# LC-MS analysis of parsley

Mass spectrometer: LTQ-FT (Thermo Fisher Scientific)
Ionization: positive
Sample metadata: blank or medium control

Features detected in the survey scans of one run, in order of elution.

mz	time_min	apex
552.8579	5.08	7.5e3
324.2068	5.12	1.4e4
614.2892	5.12	1.0e4
552.8628	5.12	9.1e3
691.0736	5.12	8.9e3
502.6030	5.12	6.1e3
196.0169	5.12	4.2e3
391.2840	5.19	4.2e3
614.2896	5.26	9.3e3
502.6022	5.26	5.6e3
614.3011	5.30	1.6e4
552.8730	5.30	1.3e4
691.0857	5.30	1.3e4
519.2122	5.30	1.1e4
516.9734	5.30	1.1e4
562.0731	5.30	9.1e3
502.6133	5.30	9.0e3
518.4638	5.30	8.0e3
677.0230	5.30	7.9e3
481.1343	5.30	7.7e3
610.5664	5.30	6.2e3
518.8378	5.30	5.9e3
847.0684	5.30	5.9e3
1105.7197	5.30	5.7e3
839.1630	5.30	5.6e3
394.9126	5.30	5.5e3
479.8501	5.30	5.3e3
483.7230	5.30	5.2e3
520.7159	5.30	5.2e3
845.0787	5.30	5.1e3
199.9870	5.30	5.1e3
613.6921	5.30	5.1e3
460.7297	5.30	5.0e3
425.2894	5.30	5.0e3
1353.9995	5.30	4.8e3
518.0902	5.30	4.7e3
483.0732	5.30	4.5e3
368.5848	5.30	4.5e3
224.0113	5.30	4.2e3
519.5872	5.30	4.0e3
1343.8799	5.30	4.0e3
671.9632	5.30	3.9e3
559.4503	5.30	3.9e3
751.7742	5.30	3.9e3
552.8898	5.34	9.5e3
394.9209	5.34	4.6e3
199.0291	5.34	4.0e3
552.8810	5.41	8.5e3
199.9875	5.49	8.3e3
502.6204	5.49	5.6e3
1382.1446	5.49	4.4e3
614.2753	5.53	9.0e3
614.3095	5.56	9.9e3
227.9827	5.60	5.8e3
227.9819	5.67	4.2e3
789.8039	5.67	4.0e3
614.3266	5.79	1.2e4
552.8957	5.79	1.1e4
691.1136	5.79	9.8e3
502.6357	5.79	7.1e3
691.1008	5.86	7.9e3
789.8250	5.86	4.7e3
614.3154	5.90	9.0e3
199.9875	5.90	8.3e3
227.9827	5.90	8.2e3
552.8858	5.90	8.0e3
502.6251	5.90	5.5e3
691.0880	6.09	7.5e3
614.2962	6.12	6.1e3
614.2825	6.12	4.5e3
691.1129	6.24	7.1e3
391.2839	6.24	6.8e3
552.8972	6.24	6.5e3
789.8397	6.24	4.4e3
614.2953	6.39	8.3e3
552.8679	6.39	7.0e3
691.0792	6.39	6.9e3
199.9874	6.39	6.9e3
502.6091	6.39	4.4e3
614.3241	6.73	8.4e3
691.1108	6.73	7.8e3
552.8928	6.73	6.9e3
502.6309	6.73	4.8e3
614.3347	6.73	4.7e3
552.9019	6.73	4.2e3
227.9827	6.88	6.3e3
614.2794	6.92	8.4e3
552.8533	6.92	6.9e3
691.0628	6.92	6.7e3
502.5941	6.92	4.4e3
614.3017	6.99	8.1e3
227.9822	6.99	5.1e3
502.6101	6.99	5.1e3
789.8072	6.99	4.4e3
552.8981	7.07	6.8e3
691.1214	7.07	6.4e3
502.6368	7.07	4.8e3
614.3087	7.15	1.1e4
552.8739	7.15	1.1e4
691.0904	7.15	9.7e3
502.6157	7.15	6.9e3
789.8215	7.15	6.0e3
1382.1274	7.15	4.9e3
394.9134	7.15	4.6e3
1105.7176	7.15	4.3e3
691.1009	7.22	6.9e3
552.8880	7.22	6.7e3
552.8600	7.30	4.2e3
691.0717	7.30	4.2e3
691.0612	7.30	3.9e3
552.8788	7.41	7.0e3
552.8899	7.49	6.3e3
227.9827	7.57	5.5e3
436.3417	7.57	3.9e3
614.3231	7.60	8.3e3
691.1105	7.60	6.8e3
391.2839	7.60	6.4e3
502.6335	7.60	4.7e3
789.8450	7.60	3.9e3
614.3338	7.68	6.6e3
614.2989	7.80	5.6e3
614.2925	7.87	6.6e3
502.6089	7.87	4.0e3
614.3110	7.91	8.0e3
552.8824	7.91	7.2e3
691.0987	7.91	7.0e3
502.6212	7.91	5.0e3
614.3222	8.03	7.7e3
502.6330	8.03	4.5e3
614.3350	8.07	6.2e3
552.9064	8.10	4.4e3
691.1206	8.14	6.1e3
227.9824	8.14	4.6e3
691.0962	8.18	6.9e3
614.3082	8.25	8.1e3
552.8790	8.25	7.3e3
552.8911	8.33	6.6e3
691.1092	8.33	6.5e3
614.3478	8.41	5.7e3
614.3257	8.52	7.4e3
552.8966	8.52	6.7e3
691.1115	8.52	6.5e3
614.3444	8.56	6.8e3
324.2068	8.60	1.3e4
199.9875	8.60	4.3e3
502.6215	8.69	4.3e3
691.0867	8.77	6.0e3
552.8734	8.77	5.8e3
199.9878	8.77	4.0e3
614.3024	8.81	7.1e3
502.6133	8.81	4.3e3
227.9827	8.85	4.0e3
691.1035	8.92	7.0e3
502.6252	8.92	4.7e3
552.8874	8.96	7.4e3
614.3317	9.00	7.7e3
552.9018	9.00	6.9e3
614.3409	9.27	6.7e3
552.9079	9.27	5.9e3
691.1314	9.27	5.7e3
502.6470	9.27	3.9e3
691.1192	9.31	6.7e3
436.3417	9.39	5.0e3
502.6503	9.43	3.9e3
552.9234	9.47	5.6e3
614.3555	9.54	8.6e3
691.1473	9.54	7.1e3
502.6569	9.54	4.6e3
614.3409	9.62	8.2e3
691.1312	9.66	6.4e3
502.6421	9.66	4.8e3
324.2068	9.78	1.2e4
614.3737	9.97	4.8e3
691.1634	9.97	3.9e3
552.9336	9.97	3.9e3
502.6473	10.01	3.9e3
552.9147	10.09	6.9e3
614.3473	10.13	7.7e3
691.1435	10.13	6.1e3
502.6534	10.13	4.3e3
324.2068	10.36	1.4e4
614.3186	10.36	7.5e3
691.1053	10.36	6.5e3
552.8889	10.36	6.5e3
552.8970	10.36	5.7e3
502.6280	10.44	4.4e3
552.8795	10.44	3.9e3
789.8415	10.56	4.0e3
614.3429	10.60	6.8e3
552.9121	10.60	6.2e3
502.6363	10.87	4.6e3
552.8969	10.95	7.6e3
614.3101	10.99	1.0e4
552.8801	10.99	8.5e3
691.0925	10.99	8.3e3
502.6186	10.99	5.8e3
614.3201	10.99	5.8e3
789.8137	10.99	4.7e3
325.2101	10.99	4.1e3
614.3019	11.11	6.4e3
